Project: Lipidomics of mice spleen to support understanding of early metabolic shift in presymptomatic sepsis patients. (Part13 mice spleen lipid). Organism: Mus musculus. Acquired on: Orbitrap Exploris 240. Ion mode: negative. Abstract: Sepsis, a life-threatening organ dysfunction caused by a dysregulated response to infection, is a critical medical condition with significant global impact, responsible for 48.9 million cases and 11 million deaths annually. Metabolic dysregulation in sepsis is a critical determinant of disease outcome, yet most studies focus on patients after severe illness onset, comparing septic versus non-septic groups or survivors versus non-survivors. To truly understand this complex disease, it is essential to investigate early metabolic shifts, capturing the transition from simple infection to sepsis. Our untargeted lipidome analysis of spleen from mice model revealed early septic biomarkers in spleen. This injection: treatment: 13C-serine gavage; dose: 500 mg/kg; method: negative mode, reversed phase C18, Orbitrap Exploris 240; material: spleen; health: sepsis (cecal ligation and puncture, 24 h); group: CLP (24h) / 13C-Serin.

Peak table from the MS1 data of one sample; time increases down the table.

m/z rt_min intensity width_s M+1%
604.043 2.35 2.1e5 5 -
227.493 2.35 1.8e5 5 -
532.122 2.35 1.4e5 7 -
310.870 2.35 1.4e5 8 -
501.087 2.36 8.5e5 6 49
417.071 2.36 4.8e5 4 -
674.027 2.36 1.8e5 5 -
255.770 2.36 1.2e5 7 -
551.148 2.37 2.7e5 6 -
398.132 2.39 2.3e5 3 -
365.884 2.39 1.4e5 11 -
567.088 2.40 4.8e5 2 35
444.068 2.40 3.9e5 2 -
408.161 2.40 3.5e5 3 -
379.158 2.40 3.3e5 3 -
445.085 2.40 1.3e5 4 -
652.044 2.41 2.8e5 3 -
707.076 2.41 2.4e5 3 44
868.219 2.41 1.8e5 3 -
857.325 2.41 1.6e5 3 -
221.889 2.41 1.2e5 29 -
480.150 2.41 1.0e5 5 -
418.072 2.41 1.0e5 5 -
642.015 2.42 8.1e5 4 43
785.092 2.42 5.4e5 3 46
595.095 2.42 3.9e5 4 -
805.993 2.42 2.4e5 3 77
219.892 2.42 1.6e5 9 -
866.220 2.42 1.5e5 3 -
597.094 2.42 1.3e5 3 -
656.067 2.42 1.1e5 3 -
711.071 2.42 9.9e4 4 -
681.969 2.42 9.8e4 2 -
631.986 2.43 7.0e5 4 51
651.103 2.43 5.8e5 5 52
787.067 2.43 2.9e5 4 67
795.964 2.43 1.6e5 4 72
680.057 2.43 1.6e5 4 55
490.111 2.43 1.0e5 9 -
670.028 2.44 3.7e5 5 62
